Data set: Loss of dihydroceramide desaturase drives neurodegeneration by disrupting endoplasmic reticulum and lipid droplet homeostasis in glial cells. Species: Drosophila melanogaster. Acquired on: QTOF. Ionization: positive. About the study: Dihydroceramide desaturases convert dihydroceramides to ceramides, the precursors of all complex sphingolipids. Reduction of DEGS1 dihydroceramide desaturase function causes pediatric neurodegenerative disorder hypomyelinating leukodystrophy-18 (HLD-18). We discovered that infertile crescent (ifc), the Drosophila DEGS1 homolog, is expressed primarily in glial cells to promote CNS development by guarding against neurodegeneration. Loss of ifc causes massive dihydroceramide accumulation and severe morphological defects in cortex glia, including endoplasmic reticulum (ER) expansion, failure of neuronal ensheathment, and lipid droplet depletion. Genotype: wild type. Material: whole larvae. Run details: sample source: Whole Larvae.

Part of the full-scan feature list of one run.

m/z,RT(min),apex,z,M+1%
900.451,13.33,1.7e3,1,59
740.462,13.34,5.3e3,1,51
760.558,13.34,3.6e3,1,50
874.435,13.34,2.3e3,1,48
860.463,13.34,1.4e3,1,54
714.447,13.35,7.0e3,1,43
783.450,13.35,2.3e3,1,61
896.418,13.35,1.6e3,1,54
778.538,13.35,3.5e3,1,46
85.910,13.40,1.8e3,-,-
441.298,13.40,5.7e3,-,-
706.465,13.43,3.0e3,1,48
493.339,13.44,2.4e3,-,-
477.357,13.45,5.2e3,1,39
691.510,13.47,4.1e3,-,-
664.491,13.48,1.0e4,1,46
506.420,13.48,3.4e3,1,39
88.087,13.48,3.0e3,-,-
112.112,13.48,1.5e3,-,-
851.465,13.49,5.8e3,1,44
520.436,13.49,4.1e3,-,-
1027.428,13.49,1.8e3,1,47
686.473,13.49,1.7e3,-,-
845.454,13.50,1.7e3,-,-
1005.445,13.50,1.6e3,1,53
1049.409,13.50,1.5e3,1,41
919.452,13.50,1.3e3,1,54
419.316,13.51,7.4e3,1,36
740.521,13.53,8.0e3,1,43
760.560,13.55,8.9e3,1,48
656.426,13.55,3.7e3,1,43
493.419,13.55,1.4e3,-,-
901.455,13.56,1.3e3,-,-
792.476,13.57,5.3e3,1,47
860.463,13.57,2.7e3,1,54
831.607,13.57,2.0e3,1,60
724.992,13.57,1.7e3,-,-
90.119,13.57,1.4e3,-,-
922.433,13.58,2.4e3,1,48
782.448,13.58,2.1e3,1,51
